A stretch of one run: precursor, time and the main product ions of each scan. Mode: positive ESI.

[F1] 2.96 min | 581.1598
142.0686	8
207.0624	12
245.0780	100
291.0822	7
312.0589	7
312.0954	6
323.0549	7
394.0946	7
396.1093	8
464.1342	21
503.1831	12
537.1696	6
563.1499	7
581.1595	44

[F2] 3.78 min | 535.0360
142.0688	9
144.0843	11
183.9514	11
188.0741	96
259.9711	8
278.9888	6
293.9579	22
301.9811	33
302.9537	7
302.9888	100
312.1824	7
347.9699	19
348.9767	54
535.0358	66

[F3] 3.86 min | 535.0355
86.0967	8
142.0687	10
144.0841	11
183.9519	8
188.0742	95
260.9785	5
293.9588	21
301.9814	33
302.9890	100
312.1750	5
312.2051	5
347.9693	13
348.9772	48
535.0361	49

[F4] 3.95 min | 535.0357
86.0966	4
142.0686	9
144.0843	10
183.9515	7
188.0740	82
259.9705	5
260.9783	6
293.9579	17
301.9807	30
302.9886	100
347.9693	17
348.9765	50
463.9998	4
535.0352	46

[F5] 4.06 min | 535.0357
86.0967	8
142.0688	11
144.0840	10
183.9514	5
188.0742	91
293.9576	15
301.9811	37
302.9890	100
312.1327	4
312.1624	6
312.1919	4
347.9681	18
348.9765	50
535.0366	48

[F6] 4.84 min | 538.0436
304.9892	32
322.9820	29
350.9770	100

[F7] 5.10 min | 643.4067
86.0966	60
185.1649	14
199.1804	17
201.1235	88
203.1396	9
213.1609	8
215.1392	7
227.1758	16
229.1186	100
243.1340	8
283.1653	8
300.1564	9
328.1871	91
441.2723	38

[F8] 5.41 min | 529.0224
86.0966	8
248.0005	5
266.0115	16
276.0069	4
293.9885	77
309.9831	3
311.9993	7
327.9765	6
355.9713	100
529.0224	4

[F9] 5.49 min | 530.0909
208.0428	4
315.0291	11
325.0135	12
343.0243	100
512.0807	3

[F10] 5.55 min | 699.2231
172.0969	6
173.0748	6
200.0620	5
204.0690	10
241.1007	6
259.1111	7
291.0833	21
323.0556	28
379.0813	6
424.1033	12
476.1345	7
494.1453	100
681.2136	7
699.2224	64

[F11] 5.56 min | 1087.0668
266.0121	5
293.9885	43
294.9915	6
295.9868	22
310.9926	3
313.9962	4
327.9756	6
355.9713	100
356.9771	11
357.9690	69
358.9780	4
420.8993	5
543.0372	14
545.0391	12

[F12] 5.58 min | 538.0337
142.0686	64
279.9296	31
289.9924	32
290.9998	36
297.9403	100
304.9790	36
305.9868	68
322.9719	71
350.9669	57
351.9746	45
352.9826	47
466.9967	69
494.0439	35
538.0333	49

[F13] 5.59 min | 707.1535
86.0969	8
190.0324	45
200.0753	7
212.0743	20
227.0861	9
246.0622	5
272.0240	5
295.0582	7
364.1145	33
365.0991	100
390.1308	39
434.1216	6
602.1082	27
707.1525	61

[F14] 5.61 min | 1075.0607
142.0686	30
188.0741	15
290.9990	17
296.9550	16
297.9405	40
305.9864	18
322.9718	27
350.9677	23
351.9749	18
352.9809	20
466.9982	27
494.0443	19
494.9916	18
538.0333	100

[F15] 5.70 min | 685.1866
86.0967	5
173.0710	21
174.0792	7
175.0864	5
200.0945	19
201.1025	28
204.0690	8
261.0694	24
262.0770	15
293.0418	30
295.0575	13
428.0786	5
498.1190	100
685.1887	10

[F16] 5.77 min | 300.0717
137.0234	14
144.0479	11
145.0513	10
146.0439	8
147.0472	7
174.0748	6
190.0322	19
191.0356	59
192.0268	21
193.0311	52
197.8909	16
253.8806	22
276.8975	10
300.0719	100

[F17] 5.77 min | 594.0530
160.0632	6
173.0710	22
201.1022	11
206.0510	6
261.0693	23
262.0771	43
265.0463	5
293.0413	17
326.0212	100
327.0291	51
343.0242	6
406.9860	88
514.0957	10
594.0532	5

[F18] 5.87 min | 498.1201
121.0287	4
173.0734	4
188.0738	9
211.0897	4
289.0676	6
291.0834	27
293.0989	6
311.0563	10
312.2480	3
312.2805	4
361.0709	4
378.0985	29
464.1303	6
498.1190	100

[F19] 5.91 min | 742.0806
137.0235	59
224.0556	82
249.9796	29
265.9747	30
277.9748	16
295.9855	77
326.9574	32
337.0115	32
365.0070	100
367.9855	27
383.0164	29
413.9905	45
501.0226	79
519.0296	23

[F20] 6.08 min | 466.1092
112.0217	6
116.0167	4
130.0324	3
137.0056	3
142.0325	4
154.0323	4
158.0096	6
172.0608	7
176.0201	4
178.0323	4
180.0478	14
190.0321	11
277.0469	4
295.0573	100

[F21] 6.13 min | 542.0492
137.0234	29
208.9533	18
224.0556	34
233.9851	39
265.9749	41
277.9749	87
295.9854	26
326.9581	68
334.9963	41
344.9694	23
365.0071	100
395.9801	41
413.9900	13
501.0215	37

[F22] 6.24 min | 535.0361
142.0685	8
144.0842	8
183.9516	9
188.0741	86
259.9704	5
260.9776	4
278.9888	4
293.9580	18
301.9808	30
302.9888	100
347.9687	12
348.9766	43
535.0353	44

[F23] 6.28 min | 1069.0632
142.0688	7
144.0843	6
188.0742	72
259.9693	3
293.9575	17
301.9807	21
302.9889	39
312.3754	4
347.9666	11
348.9768	28
535.0358	100

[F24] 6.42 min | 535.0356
142.0686	9
144.0842	9
183.9518	7
188.0741	90
259.9701	4
260.9775	4
276.9319	3
293.9581	21
301.9810	33
302.9888	100
319.9942	4
347.9686	15
348.9767	51
535.0355	53

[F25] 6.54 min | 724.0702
137.0234	44
224.0555	67
249.9799	19
277.9755	28
295.9854	60
325.9509	18
326.9567	27
334.9950	18
337.0123	19
346.9976	19
365.0074	100
367.9868	19
413.9915	41
501.0226	75

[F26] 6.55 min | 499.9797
146.0603	47
178.0324	45
179.0402	39
249.9621	5
274.9939	7
312.3531	5
313.0460	5
350.9905	6
351.9966	26
368.9590	8
378.0131	5
379.0221	7
412.0003	100
499.9796	10

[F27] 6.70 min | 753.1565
161.0712	18
186.0578	14
190.0320	100
200.0738	13
205.0436	19
207.0592	16
212.0741	37
295.0577	13
363.0819	20
365.0992	47
624.5103	7
633.5367	7
648.1144	95
753.1525	14

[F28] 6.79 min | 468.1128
99.0263	9
138.0373	15
142.0319	7
166.0682	6
190.0324	59
200.0565	6
203.0279	11
210.0586	8
271.0573	18
295.0573	100
347.0529	27
351.0834	9
450.0983	32
468.1122	9

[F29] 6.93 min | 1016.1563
142.0323	3
188.0742	24
190.0322	13
293.9578	5
295.0574	100
301.9816	6
302.9888	14
347.9728	4
348.9764	10
482.1237	16
535.0358	37

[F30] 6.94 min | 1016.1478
188.0742	28
190.0322	15
293.9587	5
295.0573	100
301.9808	9
302.9890	17
347.9713	5
348.9766	10
482.1241	15
535.0355	40

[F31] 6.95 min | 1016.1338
188.0743	24
190.0322	14
293.9578	4
295.0573	100
301.9821	8
302.9885	13
347.9749	6
348.9766	12
482.1244	16
535.0363	39

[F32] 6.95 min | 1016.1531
142.0322	5
188.0741	27
190.0325	14
287.2781	5
293.9593	6
295.0573	100
301.9878	11
302.9895	15
347.9766	5
348.9779	8
482.1241	15
535.0355	41
547.4531	4
688.7958	4

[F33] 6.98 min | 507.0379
102.9674	5
121.0286	15
142.0690	5
154.0693	3
176.0716	4
187.0671	6
200.0745	10
225.0818	8
240.0146	7
263.0725	3
317.1336	4
383.0904	4
426.0743	20
427.0820	100

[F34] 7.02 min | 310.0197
143.9738	2
203.0274	3
204.0308	11
205.0226	4
206.0264	9
220.9918	2
221.9841	16
222.9875	50
230.0464	3
232.0418	2
263.0109	3
264.0140	38
266.0298	3
310.0201	100

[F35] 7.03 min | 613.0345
203.0275	7
219.9888	26
261.0154	15
307.0209	100

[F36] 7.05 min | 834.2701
203.0275	6
219.9888	22
261.0153	12
307.0208	100

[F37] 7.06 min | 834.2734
203.0277	6
219.9888	21
261.0155	11
307.0210	100

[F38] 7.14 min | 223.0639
91.0573	3
96.9720	6
112.9668	11
140.9617	18
153.0033	2
158.9722	9
171.0138	4
181.9880	2
197.0662	2
199.9967	2
207.0315	8
209.0114	18
210.9905	3
223.0639	100

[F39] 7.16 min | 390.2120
167.9744	6
183.9517	37
196.2226	4
197.0197	5
201.9622	14
241.9582	5
263.0464	4
274.2833	4
296.0553	5
299.0339	4
302.9893	100
348.9765	77
390.2120	12

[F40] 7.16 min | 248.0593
124.0875	7
199.0634	7
225.0431	100
225.1154	7
227.0227	15

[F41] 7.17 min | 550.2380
208.0582	41
267.1935	14
452.2625	100

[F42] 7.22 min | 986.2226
246.0036	8
247.0061	3
295.0586	4
312.3442	5
317.0390	100
317.0753	6
318.0415	48
488.3718	3
504.1078	11
505.1122	13
514.8083	3
873.9813	3

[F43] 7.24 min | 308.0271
86.9899	5
105.0005	4
187.9835	30
188.9864	32
203.0268	9
204.0307	29
219.9886	19
220.9065	4
220.9918	72
230.0455	7
261.0164	3
262.0194	48
306.0070	4
308.0250	100

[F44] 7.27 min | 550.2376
208.0581	48
267.1932	13
312.3352	4
312.3654	3
452.2621	100

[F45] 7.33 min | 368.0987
191.0353	2
192.0270	1
193.0311	2
200.0740	6
201.0773	7
202.0688	6
203.0727	6
212.0741	10
213.0773	14
214.0687	10
215.0727	12
248.0572	3
249.0606	5
368.0988	100

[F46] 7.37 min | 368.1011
172.0606	2
190.0319	2
191.0359	2
200.0746	5
201.0779	6
202.0701	4
203.0732	4
212.0738	8
213.0772	12
214.0692	8
215.0726	12
248.0581	4
249.0610	4
368.0988	100

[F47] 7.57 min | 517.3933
197.0113	11
198.9911	9
213.0070	26
214.9862	42
225.0423	10
229.0017	100
230.9809	12
239.0585	10
247.0118	10
255.0542	14
257.0324	21
312.3538	7
312.3838	7
517.3924	73

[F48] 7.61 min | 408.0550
100.0217	11
141.0482	79
158.0096	11
178.0323	100
185.0203	8
190.0324	32
207.0588	20
211.0356	7
224.0203	22
231.0262	12
265.0472	10
306.9635	22
318.0733	19
364.0619	41

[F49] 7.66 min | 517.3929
197.0122	10
198.9916	10
213.0068	24
214.9860	42
225.0434	8
229.0019	100
230.9806	17
232.9973	8
239.0598	13
241.0383	9
247.0125	10
255.0536	15
257.0334	21
517.3926	84

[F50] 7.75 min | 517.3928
197.0116	14
198.9909	9
213.0066	19
214.9860	47
225.0428	9
229.0017	100
230.9804	11
232.9964	9
239.0587	11
241.0382	9
247.0122	10
255.0537	14
257.0326	21
517.3926	74

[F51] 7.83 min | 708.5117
327.0782	9
383.1411	25
439.2037	53
495.2662	100
551.3287	56
607.3918	58
663.4541	54

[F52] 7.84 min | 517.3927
197.0119	13
198.9911	11
213.0065	25
214.9860	48
225.0435	8
229.0017	100
230.9810	14
232.9967	7
239.0585	12
241.0382	10
247.0126	12
255.0540	15
257.0331	22
517.3926	81

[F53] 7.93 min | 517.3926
197.0119	13
210.9911	7
213.0065	22
214.9860	47
225.0434	8
229.0018	100
230.9813	11
232.9973	9
239.0589	10
241.0382	8
247.0128	10
255.0539	13
257.0330	22
517.3926	72

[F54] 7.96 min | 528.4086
209.0483	100
251.0952	38
461.3307	4
487.3807	4
505.3929	24

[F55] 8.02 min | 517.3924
197.0120	13
198.9910	9
213.0067	22
214.9860	46
225.0434	7
229.0017	100
230.9813	11
232.9964	7
239.0591	10
241.0384	9
247.0126	9
255.0537	15
257.0329	20
517.3925	78

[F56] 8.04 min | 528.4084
209.0483	100
251.0953	44
461.3295	6
487.3812	6
505.3931	36

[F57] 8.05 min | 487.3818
89.0600	8
193.8893	8
209.0481	100
241.1474	7
251.0950	29
273.2809	7
371.6625	7
487.3891	26

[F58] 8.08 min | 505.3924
209.0482	100
251.0952	45
461.3300	5
487.3821	5
505.3925	35

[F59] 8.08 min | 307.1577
197.0133	12
203.0277	23
213.0073	19
214.9861	47
219.9888	53
229.0017	100
230.9827	12
239.0589	18
241.0391	12
255.0533	23
257.0329	29
261.0154	34
283.0866	14
307.1580	65

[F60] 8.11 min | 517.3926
197.0118	12
198.9910	11
213.0067	22
214.9860	45
225.0432	9
229.0017	100
230.9812	12
232.9968	7
239.0585	11
241.0383	9
247.0122	10
255.0538	14
257.0331	22
517.3926	80

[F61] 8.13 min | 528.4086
209.0482	100
251.0951	38
461.3301	4
487.3821	4
505.3926	26

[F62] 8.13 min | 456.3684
137.0083	7
153.0034	42
155.0194	19
169.0526	4
171.0141	100
179.0556	23
194.0294	4
197.0660	39
220.0817	3
312.3875	3
391.3059	5
433.3530	32

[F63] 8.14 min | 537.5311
253.2647	8
254.2480	19
271.2747	6
281.2954	34
282.2794	100
299.3057	28
309.3268	6
310.3109	21
312.3884	3
327.3381	5
519.3977	4
537.5335	14

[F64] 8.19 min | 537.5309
253.2642	6
254.2479	21
271.2742	5
281.2950	37
282.2793	100
299.3057	25
309.3276	8
310.3110	21
312.3705	4
327.3377	5
519.3870	4
537.5302	8

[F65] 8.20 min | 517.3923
197.0116	12
198.9912	8
213.0067	23
214.9860	46
225.0432	8
229.0017	100
230.9812	11
232.9966	7
239.0588	11
241.0378	9
247.0122	11
255.0535	15
257.0329	20
517.3925	83

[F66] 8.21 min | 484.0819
96.0809	4
190.0323	100
191.0402	3
222.0043	5
224.0198	8
233.0745	9
248.0061	4
279.0623	37
280.0466	4
306.0491	5
367.0573	19
379.0575	13
394.0682	4
484.0823	62

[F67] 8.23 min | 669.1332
173.0108	7
178.0323	38
190.0322	100
222.0038	7
224.0202	72
243.0590	10
259.0539	54
277.0459	8
312.3876	5
367.0573	9
379.0572	10
464.0568	9
482.0663	60
669.1335	17

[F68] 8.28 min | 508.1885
91.0575	8
149.0449	20
167.0555	25
223.0638	96
225.0431	35
227.0222	5
281.0512	24
285.0097	18
297.0828	44
299.0619	100
355.0699	41
359.0281	7
371.1013	23
429.0875	7

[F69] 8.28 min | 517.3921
197.0119	12
198.9907	9
213.0067	22
214.9860	41
225.0434	8
229.0017	100
230.9812	12
232.9970	7
239.0585	13
241.0379	8
247.0123	9
255.0537	14
257.0327	23
517.3923	86

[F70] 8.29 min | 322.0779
267.0002	3
281.0510	20
283.0302	14
299.0620	100

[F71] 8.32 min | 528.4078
209.0481	100
251.0950	39
461.3303	5
487.3800	5
505.3925	32

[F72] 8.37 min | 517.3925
197.0119	11
198.9912	8
213.0066	23
214.9859	45
225.0427	7
229.0017	100
230.9808	11
232.9964	8
239.0585	10
241.0373	9
247.0128	8
255.0538	13
257.0330	18
517.3925	67

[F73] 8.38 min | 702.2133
91.0575	45
149.0451	13
167.0556	16
223.0637	42
225.0430	28
268.9805	10
281.0510	12
285.0100	58
299.0621	62
341.0196	10
355.0701	100
359.0292	54
371.1015	32
429.0885	29

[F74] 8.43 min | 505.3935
209.0482	100
251.0952	38
461.3319	4
487.3855	5
505.3916	34

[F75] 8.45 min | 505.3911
209.0482	100
251.0949	48
253.1114	3
461.3264	6
487.3823	4
505.3915	36

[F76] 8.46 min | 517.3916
197.0119	13
198.9910	7
213.0068	22
214.9860	48
225.0436	10
229.0017	100
230.9811	11
232.9968	7
239.0588	12
241.0386	8
247.0128	10
255.0536	14
257.0329	23
517.3923	78

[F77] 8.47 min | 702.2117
91.0574	43
149.0453	13
167.0553	16
223.0636	40
225.0435	25
281.0511	14
285.0103	65
299.0617	63
312.3779	9
355.0703	100
359.0290	54
371.1010	31
429.0883	37
445.1198	9

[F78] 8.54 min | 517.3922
197.0115	11
198.9906	9
213.0068	23
214.9861	43
225.0431	7
229.0018	100
230.9809	12
232.9973	8
239.0594	10
241.0385	8
247.0123	11
255.0543	11
257.0327	22
517.3929	74

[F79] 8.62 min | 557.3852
91.0576	6
223.0642	6
224.0635	5
225.0629	4
285.0089	5
286.0095	5
287.0070	11
300.0624	5
301.0601	5
338.0977	5
356.0694	5
357.0674	13
358.0687	13
557.3840	100

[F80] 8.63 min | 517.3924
197.0120	12
198.9912	10
210.9914	7
213.0068	24
214.9860	46
225.0439	9
229.0018	100
230.9813	15
232.9968	9
239.0587	10
247.0122	10
255.0541	11
257.0332	17
517.3925	65

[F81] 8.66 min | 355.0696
78.1010	6
81.0703	7
81.9572	5
91.0574	70
101.9305	5
104.9607	5
114.0737	5
150.8477	5
268.9793	16
285.0100	89
303.0213	8
312.3735	6
355.0703	100

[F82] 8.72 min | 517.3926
197.0116	12
198.9909	8
210.9911	7
213.0069	21
214.9859	44
225.0434	9
229.0017	100
230.9811	11
239.0594	11
241.0382	10
247.0124	9
255.0541	14
257.0329	20
517.3922	76

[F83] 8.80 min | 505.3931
209.0483	100
251.0953	42
461.3291	5
487.3829	4
505.3929	33

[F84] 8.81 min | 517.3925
197.0118	13
198.9905	8
210.9910	7
213.0067	22
214.9861	47
225.0426	8
229.0018	100
230.9805	11
239.0591	11
241.0369	10
247.0121	9
255.0534	14
257.0333	23
517.3931	84

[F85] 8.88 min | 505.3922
209.0482	100
251.0951	42
461.3287	7
487.3837	4
505.3928	39

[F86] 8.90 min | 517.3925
197.0117	11
198.9904	8
213.0066	24
214.9861	50
225.0436	8
229.0017	100
230.9812	13
232.9981	6
239.0591	11
241.0375	9
247.0123	8
255.0538	15
257.0331	21
517.3924	87

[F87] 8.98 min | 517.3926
197.0117	11
198.9912	7
213.0068	18
214.9861	44
225.0437	8
229.0018	100
230.9807	11
232.9974	8
239.0595	10
241.0383	7
247.0124	12
255.0542	12
257.0328	20
517.3926	77

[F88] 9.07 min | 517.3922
197.0119	12
198.9908	7
210.9905	6
213.0069	19
214.9859	40
225.0425	8
229.0018	100
230.9810	12
239.0588	10
241.0381	10
247.0123	9
255.0537	12
257.0328	21
517.3923	68

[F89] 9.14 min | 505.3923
209.0482	100
251.0951	35
461.3271	3
487.3842	4
505.3924	31

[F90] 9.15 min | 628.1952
91.0575	45
149.0450	10
167.0558	11
223.0640	52
225.0432	32
268.9787	11
281.0508	11
285.0099	76
299.0620	46
355.0702	100
359.0290	29
371.1016	31
373.0811	6
429.0894	8

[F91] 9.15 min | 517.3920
197.0115	13
198.9908	10
213.0064	20
214.9859	43
225.0432	8
229.0016	100
230.9813	12
232.9962	7
239.0589	13
241.0377	9
247.0119	7
255.0540	14
257.0327	22
517.3926	90

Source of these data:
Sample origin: Escherichia coli
Acquired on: Q Exactive
Preparation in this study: Culture extracts and standards analysed by LC-MS on a Q Exactive, native mode or chelomics mode with post-column metal (Fe, Cu, Zn) addition.
This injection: method: chelomics; material: culture extract; treatment: domoic acid; strain: Nissle
Data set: 01212021 Chelomics-versus-native-metabolomics benchmarking data
Keywords: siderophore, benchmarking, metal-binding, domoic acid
